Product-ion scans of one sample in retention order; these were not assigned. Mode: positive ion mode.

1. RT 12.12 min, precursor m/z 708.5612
s, > 30 %: m/z 663.4390; 690.6108
m, 5–30 %: m/z 640.4056; 672.5556; 673.6135; 689.9136; 691.5801
w, ≤ 5 %: m/z 346.1699; 546.5294; 568.4081; 607.4531; 639.4087; 650.5717; 652.3291; 662.2636; 664.4767; 676.5125; 680.5537

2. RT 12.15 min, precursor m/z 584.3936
s, > 30 %: m/z 411.2367; 461.3323; 479.3430; 499.2789; 566.6779; 567.4263
m, 5–30 %: m/z 343.2495; 393.2443; 417.3530; 431.2780; 435.3673; 443.3370; 481.3359; 487.3601; 516.3728; 523.3802; 549.4170; 565.6053

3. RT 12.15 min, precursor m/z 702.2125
s, > 30 %: m/z 164.0927; 384.3257
m, 5–30 %: m/z 401.3516
w, ≤ 5 %: m/z 95.0849; 109.1004; 126.8533; 133.1005; 149.1317; 159.1185; 227.1755; 269.1952; 286.7534; 355.0674; 355.2983; 521.3945; 634.0189; 665.5956; 676.3136

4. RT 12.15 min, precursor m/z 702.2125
s, > 30 %: m/z 429.0505; 445.0994; 665.5841; 683.5885; 684.5790
m, 5–30 %: m/z 222.9623; 297.0499; 355.0486; 371.0237; 666.5750; 667.2538
w, ≤ 5 %: m/z 163.9843; 280.9595; 519.2489; 651.0107; 673.4681; 674.5640; 685.6706

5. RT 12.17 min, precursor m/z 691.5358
s, > 30 %: m/z 578.4116
m, 5–30 %: m/z 245.0951; 358.2332; 447.3241; 560.4387; 673.5927
w, ≤ 5 %: m/z 199.0957; 227.1047; 419.3540; 465.3200; 550.4850; 579.0966; 663.4896

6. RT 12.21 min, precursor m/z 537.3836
s, > 30 %: m/z 468.4482; 469.3626
m, 5–30 %: m/z 342.2323; 343.2146; 344.2356; 345.2188; 400.3275; 401.3132; 412.3361; 413.3014; 467.4084; 519.3956
w, ≤ 5 %: m/z 277.1890; 278.1076; 399.3529; 411.4046; 481.4711; 501.4627

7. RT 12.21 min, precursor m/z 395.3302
s, > 30 %: m/z 395.3356
m, 5–30 %: m/z 145.1010; 147.1167; 159.1166; 293.2260; 311.2364; 377.3195
w, ≤ 5 %: m/z 95.0850; 109.1008; 133.1009; 173.1322; 199.1478; 213.1633; 251.1786; 255.2103; 269.1896; 269.2258; 307.2414

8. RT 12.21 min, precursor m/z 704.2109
s, > 30 %: m/z 164.0926; 425.3879
m, 5–30 %: m/z 121.1018; 150.0767; 184.0733; 281.0504; 285.0085; 341.0136; 355.0701; 357.0647; 426.3908; 536.4156; 563.4641; 617.4485; 686.4992
w, ≤ 5 %: m/z 104.0577; 154.0834; 305.2135

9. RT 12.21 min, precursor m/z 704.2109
s, > 30 %: m/z 425.4062; 431.1737; 447.1476; 669.0977; 685.5959; 686.6234
m, 5–30 %: m/z 357.0584; 371.0948; 372.1958; 373.1460; 429.1010; 430.2874; 445.1629; 446.2715; 528.6064; 563.4810; 590.4757; 667.8875

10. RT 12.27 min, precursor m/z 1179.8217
s, > 30 %: m/z 1161.9500
m, 5–30 %: m/z 1041.8269; 1111.8263; 1119.9449; 1121.8226; 1124.2921; 1134.2133; 1136.0148; 1144.0159; 1147.5828; 1148.2666; 1162.9219
w, ≤ 5 %: m/z 731.5795; 760.5214; 991.6824; 1040.8461; 1067.8408; 1104.8070

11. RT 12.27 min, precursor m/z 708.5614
s, > 30 %: m/z 690.6087
m, 5–30 %: m/z 640.4060; 650.6077; 663.5482; 672.5743; 680.4985; 689.8563; 691.5341
w, ≤ 5 %: m/z 322.1186; 352.3531; 606.5265; 620.5304; 632.4946; 639.4947; 652.3506; 662.8048; 673.6432; 676.5968

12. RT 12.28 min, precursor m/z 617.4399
s, > 30 %: m/z 176.9897
m, 5–30 %: m/z 144.9722; 251.0167; 599.5045
w, ≤ 5 %: m/z 423.4692; 441.4449; 493.2888; 543.5349; 549.4028; 561.4202; 581.4274; 598.5078

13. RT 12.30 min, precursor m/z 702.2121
s, > 30 %: m/z 445.0867; 665.6218; 666.6179; 683.5997; 684.5908
m, 5–30 %: m/z 223.0067; 297.0461; 355.0430; 371.0587; 429.0558; 667.3322
w, ≤ 5 %: m/z 281.0677; 518.9814; 633.4532; 634.3959; 651.2173; 673.5664; 685.6646

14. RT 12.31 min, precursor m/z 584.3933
s, > 30 %: m/z 411.2071; 499.3171; 541.4073; 542.4067; 565.4788; 566.5066; 567.3960
m, 5–30 %: m/z 332.2758; 343.1408; 393.2147; 443.2835; 461.2985; 479.3292; 481.3992; 498.5128; 515.3751; 516.3300; 549.3870

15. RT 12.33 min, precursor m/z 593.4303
s, > 30 %: m/z 535.3065; 575.4912
m, 5–30 %: m/z 525.3343; 557.4884; 574.5471
w, ≤ 5 %: m/z 413.3857; 414.4666; 467.3960; 469.3747; 523.4495; 533.4304; 537.3099; 547.4784; 549.5185; 551.5850; 561.4344; 565.4212; 576.3702

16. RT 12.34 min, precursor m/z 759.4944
s, > 30 %: m/z 485.3278
m, 5–30 %: m/z 257.1707; 349.2751; 553.3328; 567.3524; 701.6046; 740.7089; 741.6241
w, ≤ 5 %: m/z 211.0000; 275.2072; 483.2672; 487.1883; 541.3876; 623.6348; 683.6644; 691.4385; 703.4785; 723.6127

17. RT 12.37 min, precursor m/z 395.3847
s, > 30 %: m/z 311.1713; 377.3083
m, 5–30 %: m/z 118.0896; 159.0341; 227.1119; 241.1020; 251.1022; 255.1285; 269.1303; 271.1136; 283.1718; 293.2375; 297.2325; 325.1939; 339.2392; 359.2920
w, ≤ 5 %: m/z 145.0690; 307.1787

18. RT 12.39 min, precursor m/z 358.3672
s, > 30 %: m/z 358.3717
m, 5–30 %: m/z 340.3658; 341.2365
w, ≤ 5 %: m/z 227.2559; 233.0953; 235.1300; 236.1048; 237.2026; 238.2032; 273.1935; 274.2509; 275.1780; 276.2931; 290.1205; 291.2011; 302.2885; 303.0627; 323.2481

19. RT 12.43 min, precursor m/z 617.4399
s, > 30 %: m/z 177.0003; 599.4931
m, 5–30 %: m/z 144.9615; 251.0365; 549.3812
w, ≤ 5 %: m/z 351.2429; 421.3370; 423.3665; 481.3806; 493.4152; 535.5494; 543.4653; 547.3742; 561.4792; 571.5283; 575.6473; 581.4824; 600.3859

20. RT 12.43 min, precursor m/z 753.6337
s, > 30 %: m/z 694.6262; 735.6449
m, 5–30 %: m/z 380.3494; 454.3831; 658.6169; 676.6118; 695.6382; 717.6127; 734.8301
w, ≤ 5 %: m/z 334.3700; 352.2939; 362.3539; 398.4077; 412.3502; 483.4227; 513.2761; 707.6868; 736.5784

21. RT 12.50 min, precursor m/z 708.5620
s, > 30 %: m/z 690.6818
m, 5–30 %: m/z 640.4675; 650.5352; 652.3748; 672.6752; 673.6380; 689.7301; 691.6362
w, ≤ 5 %: m/z 352.3392; 606.3014; 639.6009; 648.6205; 649.6486; 662.6268; 663.5800; 664.6421; 671.8367; 680.6122

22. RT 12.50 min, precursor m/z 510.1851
s, > 30 %: m/z 461.1390
m, 5–30 %: m/z 237.0338; 237.9878; 238.9928; 460.5022; 492.4477
w, ≤ 5 %: m/z 313.1573; 459.3419; 491.4503; 493.4284

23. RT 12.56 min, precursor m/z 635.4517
s, > 30 %: m/z 617.4356
m, 5–30 %: m/z 511.3681; 549.3561; 567.3521; 599.4570; 618.4080
w, ≤ 5 %: m/z 409.2703; 431.3475; 443.2202; 495.3962; 499.4503; 533.3953; 547.3638; 551.4439; 566.5167; 577.4775; 579.3773; 589.5394

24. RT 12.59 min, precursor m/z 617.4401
s, > 30 %: m/z 177.0233
m, 5–30 %: m/z 145.0124; 251.0555
w, ≤ 5 %: m/z 423.4731; 441.4234; 543.5257; 549.4255; 599.5794

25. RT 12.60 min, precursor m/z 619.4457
s, > 30 %: m/z 177.0543; 178.0577; 619.4465
m, 5–30 %: m/z 145.0282; 179.0596
w, ≤ 5 %: m/z 146.0315; 195.0646; 196.0681; 251.0910; 343.1897

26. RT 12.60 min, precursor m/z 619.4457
s, > 30 %: m/z 177.0094; 178.0222; 601.5347
m, 5–30 %: m/z 144.9992; 145.9775; 179.0120; 251.0704; 252.0846; 545.5389
w, ≤ 5 %: m/z 147.0434; 253.1646; 343.2602; 424.4749; 425.3790; 495.4283; 551.4917; 563.4464; 600.5120

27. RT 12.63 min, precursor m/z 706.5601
s, > 30 %: m/z 687.6912; 688.6483
m, 5–30 %: m/z 427.4514; 670.6680; 671.7363; 689.6383

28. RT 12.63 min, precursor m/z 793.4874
s, > 30 %: m/z 176.9698; 311.0325; 617.4708; 775.6478
m, 5–30 %: m/z 353.0980; 599.4870; 659.4873; 669.5244; 719.5247; 725.5110; 733.5818; 737.4775; 757.6472; 774.9109
w, ≤ 5 %: m/z 285.0690; 618.1472; 735.6606; 761.7095

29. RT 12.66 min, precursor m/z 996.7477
s, > 30 %: m/z 978.6683
m, 5–30 %: m/z 718.4158; 910.7205; 920.5928; 927.8548; 928.5308; 936.8653; 960.9481; 964.7545; 979.7522
w, ≤ 5 %: m/z 637.0651; 938.5361; 943.8480; 950.7902; 961.6901; 965.7645; 968.5900; 980.7521

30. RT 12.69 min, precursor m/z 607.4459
s, > 30 %: m/z 550.4448; 590.5532
m, 5–30 %: m/z 354.2719; 549.6918; 572.5811; 589.5773
w, ≤ 5 %: m/z 335.3167; 336.2248; 352.2341; 353.2683; 482.4042; 548.7067; 551.3560; 552.3734; 573.6233; 576.6454; 588.4926; 591.4777

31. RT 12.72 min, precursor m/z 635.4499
s, > 30 %: m/z 617.5073
m, 5–30 %: m/z 511.3553; 567.3233; 599.6049; 618.6172
w, ≤ 5 %: m/z 308.2997; 345.2865; 397.1995; 407.3695; 447.4476; 499.2510; 547.3747; 551.5009; 565.5944; 575.6307; 577.5312; 579.6003; 589.8550

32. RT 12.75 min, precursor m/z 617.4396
s, > 30 %: m/z 177.0314
m, 5–30 %: m/z 144.9788; 251.0505; 599.5552
w, ≤ 5 %: m/z 423.4116; 441.4543; 543.4702; 549.3215

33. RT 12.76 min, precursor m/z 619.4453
s, > 30 %: m/z 177.0543; 178.0576; 619.4454
m, 5–30 %: m/z 145.0282; 179.0596
w, ≤ 5 %: m/z 95.0851; 146.0315; 195.0648; 196.0682; 233.0799; 334.2402; 335.2429; 343.1898; 352.2501; 353.2541; 601.4696

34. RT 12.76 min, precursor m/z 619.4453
s, > 30 %: m/z 176.9799; 177.9690; 601.4498
m, 5–30 %: m/z 144.9629; 145.9413; 178.9781; 251.0027; 252.0438; 493.3324; 495.2656; 551.4118; 561.4277
w, ≤ 5 %: m/z 343.1093; 531.4329; 545.5416; 549.3888; 563.5059; 583.5296

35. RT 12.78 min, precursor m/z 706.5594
s, > 30 %: m/z 687.6399; 688.6305
m, 5–30 %: m/z 427.4346; 670.5968; 689.5776
w, ≤ 5 %: m/z 411.3763; 425.4265; 428.4227; 441.3386; 452.3915; 453.3697; 493.5098; 509.4036; 593.6135; 638.4447; 669.6240; 671.6356; 678.6920

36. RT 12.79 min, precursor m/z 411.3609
s, > 30 %: m/z 289.0695; 393.2900
m, 5–30 %: m/z 271.1157; 327.1050; 341.2065; 355.1772; 375.3922; 383.3339; 392.3170; 394.2479
w, ≤ 5 %: m/z 157.0204; 253.1330; 273.2050; 275.2340; 281.1490; 285.1265; 309.2748; 343.2798

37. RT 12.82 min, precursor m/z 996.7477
s, > 30 %: m/z 978.7477
m, 5–30 %: m/z 928.6917; 943.0610; 960.2632; 961.0196; 961.8555; 964.4879; 977.7401; 979.7369
w, ≤ 5 %: m/z 908.7366; 910.4210; 913.5325; 924.6403; 927.6693; 938.6653; 952.5489; 965.5340; 968.7701

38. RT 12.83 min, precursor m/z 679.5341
s, > 30 %: m/z 566.4973
m, 5–30 %: m/z 245.1844; 358.3309; 435.3968; 548.4978; 661.5972
w, ≤ 5 %: m/z 199.1633; 227.1622; 453.4542; 538.4767; 567.3564; 580.5081; 643.6016; 651.6491; 660.6821; 662.5305

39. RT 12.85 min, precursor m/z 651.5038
s, > 30 %: m/z 538.4181
m, 5–30 %: m/z 203.0846; 316.1801; 449.3682; 520.4094; 537.7787; 633.5193
w, ≤ 5 %: m/z 185.0445; 421.4203; 467.4567; 539.0262; 552.3984; 583.4001; 605.4919; 623.4247; 632.7637

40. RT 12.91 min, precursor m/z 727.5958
s, > 30 %: m/z 372.3449; 646.5796; 708.7229; 709.6456; 727.6022
m, 5–30 %: m/z 250.1491; 373.3435; 374.4404; 498.5450; 578.5020; 606.5754; 628.5639; 678.6080; 691.6215; 710.6215
w, ≤ 5 %: m/z 252.2608; 579.4923; 690.6686

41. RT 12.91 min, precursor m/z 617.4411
s, > 30 %: m/z 176.9992; 599.5408
m, 5–30 %: m/z 144.9820; 251.0784; 549.3452
w, ≤ 5 %: m/z 421.3513; 423.3986; 477.3653; 481.3479; 493.3288; 519.5807; 531.5714; 543.4357; 561.5712; 571.5403; 575.4924; 581.5265; 598.5587

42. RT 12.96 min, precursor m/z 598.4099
s, > 30 %: m/z 513.2738; 580.5536; 581.4076
m, 5–30 %: m/z 393.3721; 411.2040; 435.3652; 443.3853; 461.3697; 479.3869; 562.5893; 563.4474; 579.5800
w, ≤ 5 %: m/z 417.3755; 530.4236; 537.5511; 552.5692; 561.8652; 570.4567

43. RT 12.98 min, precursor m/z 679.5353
s, > 30 %: m/z 566.4501
m, 5–30 %: m/z 245.1511; 358.2703; 435.3560; 548.4766; 661.6005
w, ≤ 5 %: m/z 199.1648; 227.1136; 407.4568; 453.3907; 538.4712; 567.1122; 580.4490; 651.5727; 660.7286; 662.5273

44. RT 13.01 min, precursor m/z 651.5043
s, > 30 %: m/z 538.4077
m, 5–30 %: m/z 203.0735; 316.2058; 449.3602; 520.4218; 633.5414
w, ≤ 5 %: m/z 185.1578; 421.4121; 467.4252; 583.4162; 605.5430; 615.6420; 623.4241; 632.6186

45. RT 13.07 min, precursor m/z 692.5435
s, > 30 %: m/z 674.6199
m, 5–30 %: m/z 578.4357; 579.4774; 593.5314; 656.6303; 673.7803; 675.5124
w, ≤ 5 %: m/z 231.1126; 381.2919; 438.4432; 462.4619; 560.4270; 561.4589; 592.5033; 634.4967; 638.6661; 655.5756; 664.6448

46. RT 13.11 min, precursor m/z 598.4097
s, > 30 %: m/z 411.2050; 513.3041; 580.5606; 581.3940
m, 5–30 %: m/z 332.3115; 343.2535; 393.1920; 417.3929; 435.3668; 443.4174; 445.2666; 461.3190; 479.3427; 495.3805; 537.3723; 562.6552; 563.4034; 579.5260

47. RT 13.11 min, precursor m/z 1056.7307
s, > 30 %: m/z 643.4791; 661.4573
m, 5–30 %: m/z 1038.7937
w, ≤ 5 %: m/z 592.4570; 625.4922; 657.4393; 662.2520; 675.3641; 679.5521; 695.5687; 778.6121; 873.8280; 891.7851; 1020.8940; 1028.8381; 1039.6259

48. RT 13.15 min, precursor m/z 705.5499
s, > 30 %: m/z 592.4784
m, 5–30 %: m/z 245.1512; 358.3079; 461.4136; 574.5182; 686.7760; 687.6013
w, ≤ 5 %: m/z 199.1337; 227.1537; 433.4708; 479.3914; 564.5873; 590.8812; 637.4865; 659.5340; 669.6263; 677.5527; 688.5137

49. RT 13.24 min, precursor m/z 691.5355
s, > 30 %: m/z 592.5074
m, 5–30 %: m/z 217.0791; 330.2248; 385.3605; 475.3932; 574.5053; 578.4296; 591.8667; 672.5830; 673.5317
w, ≤ 5 %: m/z 213.0715; 493.4525; 560.3752; 564.6066; 573.8164; 655.5462; 663.5447; 674.4147

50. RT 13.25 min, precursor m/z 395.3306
s, > 30 %: m/z 395.3323
m, 5–30 %: m/z 145.1011; 159.1166; 293.2259; 311.2367; 377.3198
w, ≤ 5 %: m/z 95.0852; 109.1009; 133.1010; 147.1167; 173.1322; 199.1480; 213.1636; 251.1791; 269.1899; 269.2259; 307.2417; 325.2520

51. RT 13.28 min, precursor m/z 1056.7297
s, > 30 %: m/z 643.4349; 661.4286; 1038.8124
m, 5–30 %: m/z 592.4756; 647.5309; 1039.8955
w, ≤ 5 %: m/z 625.4679; 629.4793; 675.4662; 844.5411; 873.7162; 891.6385; 920.6711; 996.6170; 1012.8525; 1020.8455; 1024.9030; 1028.7740

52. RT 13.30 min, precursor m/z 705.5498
s, > 30 %: m/z 592.4617
m, 5–30 %: m/z 245.1617; 358.2539; 461.4332; 574.5044; 686.6639; 687.6345
w, ≤ 5 %: m/z 199.1317; 227.1711; 433.4262; 479.4478; 564.4910; 593.4879; 637.4554; 647.5190; 669.6495; 677.5563; 688.6074

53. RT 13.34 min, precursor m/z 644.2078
s, > 30 %: m/z 121.9745; 129.1290; 188.8253; 193.9068; 225.9428; 293.7849; 373.1696; 390.1966; 435.8100; 457.9012; 544.3973; 626.4835
m, 5–30 %: m/z 94.9921; 269.9607

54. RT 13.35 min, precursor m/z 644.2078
s, > 30 %: m/z 373.0890; 595.1490; 625.5461; 626.5435
m, 5–30 %: m/z 223.0524; 355.0522; 356.0949; 357.0385; 371.0966; 372.0959; 445.1837; 446.2239; 447.1569; 579.2338; 594.0553; 607.4561; 608.6991; 609.4036

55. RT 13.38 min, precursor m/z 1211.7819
s, > 30 %: m/z 826.5620; 936.6297; 1083.7179
m, 5–30 %: m/z 536.3955; 676.5826; 713.5128; 823.5915; 1193.9709
w, ≤ 5 %: m/z 499.4720; 585.4129; 675.8317; 698.6271; 937.5461; 1055.8134; 1082.1731; 1084.5524; 1175.7908; 1179.9181

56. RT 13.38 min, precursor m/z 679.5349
s, > 30 %: m/z 580.5051
m, 5–30 %: m/z 231.1366; 344.2527; 449.4113; 562.4939; 566.4733; 579.8914; 651.5219; 660.7648; 661.5695
w, ≤ 5 %: m/z 227.1338; 245.1543; 467.3792; 548.5391; 552.4378; 581.1160; 643.5824; 662.4873

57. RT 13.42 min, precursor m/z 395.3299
s, > 30 %: m/z 395.3330
m, 5–30 %: m/z 145.1010; 147.1166; 159.1165; 293.2256; 311.2365; 377.3192
w, ≤ 5 %: m/z 95.0851; 109.1007; 133.1008; 173.1321; 213.1635; 251.1790; 255.2104; 269.1893; 269.2258; 307.2413; 325.2520

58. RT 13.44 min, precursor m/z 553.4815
s, > 30 %: m/z 461.4756; 535.5303
m, 5–30 %: m/z 443.4444; 485.3307; 534.7980; 536.4641
w, ≤ 5 %: m/z 247.1648; 281.2493; 333.3520; 349.3088; 425.4237; 427.3174; 467.3524; 497.2777; 517.4544

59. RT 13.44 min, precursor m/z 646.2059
s, > 30 %: m/z 597.0201; 628.5172
m, 5–30 %: m/z 356.0970; 357.0757; 358.0594; 359.1157; 371.0786; 373.0278; 374.0599; 375.0656; 381.4024; 448.1464; 449.1668; 581.2918; 604.7236; 610.5170; 611.1817; 627.4702

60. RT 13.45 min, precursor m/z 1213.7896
s, > 30 %: m/z 937.7122; 938.6177; 1085.6315; 1195.7885
m, 5–30 %: m/z 500.4465; 537.3581; 678.5200; 713.3602; 714.4030; 715.4139; 824.0314; 824.7667; 825.6548; 827.6266; 828.6086; 936.8304; 1084.5605; 1178.0189

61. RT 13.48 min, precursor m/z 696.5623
s, > 30 %: m/z 678.6063
m, 5–30 %: m/z 516.4863; 640.3581; 660.6368; 677.6097; 679.5878; 680.4266
w, ≤ 5 %: m/z 583.4477; 594.6371; 612.3156; 628.4961; 638.6029; 639.5786; 641.3300; 642.5874; 661.5433; 664.4659; 668.4941

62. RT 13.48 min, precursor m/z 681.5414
s, > 30 %: m/z 403.1491; 422.3811; 423.3847; 450.3763; 451.3793; 645.6280
m, 5–30 %: m/z 199.1801; 209.1277; 227.1752; 231.1698; 308.1966; 322.2123; 364.3585; 381.3833; 421.2800; 421.3781; 449.3728; 469.3885

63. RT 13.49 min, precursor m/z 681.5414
s, > 30 %: m/z 581.5483; 582.4731; 663.5956
m, 5–30 %: m/z 403.1184; 450.4093; 451.3830; 534.2994; 563.5007; 564.4851; 567.5020; 568.5549; 580.5891; 645.6635; 653.4835; 662.5985; 681.5389
w, ≤ 5 %: m/z 449.3743; 593.5170

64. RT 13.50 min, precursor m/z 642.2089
s, > 30 %: m/z 237.0787; 355.0690
m, 5–30 %: m/z 223.0626; 266.9984; 281.0504; 285.0085; 299.0605; 341.0175; 359.0284; 371.0999; 429.0897
w, ≤ 5 %: m/z 112.9798; 212.1277; 450.0358; 468.5706; 475.1562; 582.8459; 615.3281

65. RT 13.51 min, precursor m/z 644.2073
s, > 30 %: m/z 373.2000; 595.1314
m, 5–30 %: m/z 223.0776; 355.1290; 356.1264; 357.1344; 371.2322; 372.1262; 445.2628; 446.1859; 447.2131; 594.0059; 609.1885; 625.5010; 626.5189
w, ≤ 5 %: m/z 224.0739; 225.1041; 579.3979

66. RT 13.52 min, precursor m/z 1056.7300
s, > 30 %: m/z 643.4626; 661.4293
m, 5–30 %: m/z 592.4866; 1038.8053
w, ≤ 5 %: m/z 479.3591; 625.4911; 642.6172; 662.2731; 679.5285; 691.5709; 792.7407; 873.8278; 891.8096; 909.9064; 1020.9268; 1039.6000

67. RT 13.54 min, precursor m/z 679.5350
s, > 30 %: m/z 566.4545; 580.4672
m, 5–30 %: m/z 231.1225; 344.2686; 449.3821; 548.4748; 562.4880; 651.5410; 661.5918
w, ≤ 5 %: m/z 213.1195; 227.1341; 413.2709; 421.4695; 467.3542; 538.6170; 552.5576; 567.0934; 578.9720

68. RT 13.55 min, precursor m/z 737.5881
s, > 30 %: m/z 719.6119
m, 5–30 %: m/z 679.5449; 701.6384; 718.6088; 720.5790
w, ≤ 5 %: m/z 539.2279; 624.5578; 635.4532; 651.1810; 669.5067; 677.6259; 683.7168; 691.6219; 692.8444; 700.8338; 702.6450; 705.5021; 709.5645

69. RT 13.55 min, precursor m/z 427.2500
s, > 30 %: m/z 427.2503
m, 5–30 %: m/z 179.0008; 194.9957; 247.0633; 261.0790; 263.0580; 265.0737; 279.0892
w, ≤ 5 %: m/z 164.9850; 180.9800; 197.0113; 210.9907; 277.0737; 279.0531; 281.0685; 329.1413; 345.1405; 347.1519

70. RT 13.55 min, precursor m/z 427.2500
s, > 30 %: m/z 178.9400; 246.9831; 261.0130; 329.0721; 409.3093
m, 5–30 %: m/z 164.9671; 194.9391; 263.0060; 276.9944; 279.0349; 343.1646; 345.2056; 347.1787; 371.2784; 391.3512
w, ≤ 5 %: m/z 265.0205; 408.6772; 411.1837

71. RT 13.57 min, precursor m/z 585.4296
s, > 30 %: m/z 471.3248; 567.4189
m, 5–30 %: m/z 307.1283; 334.2406; 375.2314; 483.3247; 511.3564
w, ≤ 5 %: m/z 268.2631; 283.2049; 285.2206; 301.2156; 387.2313; 415.2632; 447.2883; 457.3093; 497.3408; 499.3564; 525.3712

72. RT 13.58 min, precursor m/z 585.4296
s, > 30 %: m/z 567.4514
m, 5–30 %: m/z 471.3983
w, ≤ 5 %: m/z 307.1412; 334.2737; 405.3218; 447.3933; 483.3808; 489.4188; 501.4204; 511.4523; 529.4545; 568.4610

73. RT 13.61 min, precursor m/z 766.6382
s, > 30 %: m/z 679.5491; 748.6654
m, 5–30 %: m/z 708.6168; 730.6711; 731.7346; 747.6923; 749.5892
w, ≤ 5 %: m/z 231.1741; 690.6288; 698.5731; 705.6674; 706.7145; 707.6548; 720.6710; 721.7127; 722.6361; 734.6960; 738.6101

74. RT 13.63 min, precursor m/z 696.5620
s, > 30 %: m/z 262.2526; 660.5914; 678.6061
m, 5–30 %: m/z 109.1010; 132.1027; 161.1024; 184.0728; 261.2183; 264.2669; 278.2475; 282.2795; 296.2571; 300.2875; 327.8250; 361.3105; 640.3127; 642.5811; 680.3469

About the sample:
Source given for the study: soil microbial community
Acquired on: LTQ Orbitrap Velos Pro
Preparation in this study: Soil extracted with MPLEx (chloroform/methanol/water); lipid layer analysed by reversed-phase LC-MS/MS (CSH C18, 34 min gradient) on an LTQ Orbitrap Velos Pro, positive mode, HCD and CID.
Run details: time: 0 min after wet-up; treatment: dry soil, no rewetting; material: arid grassland soil; method: LC-MS/MS positive mode, reversed-phase lipidomics
Dataset: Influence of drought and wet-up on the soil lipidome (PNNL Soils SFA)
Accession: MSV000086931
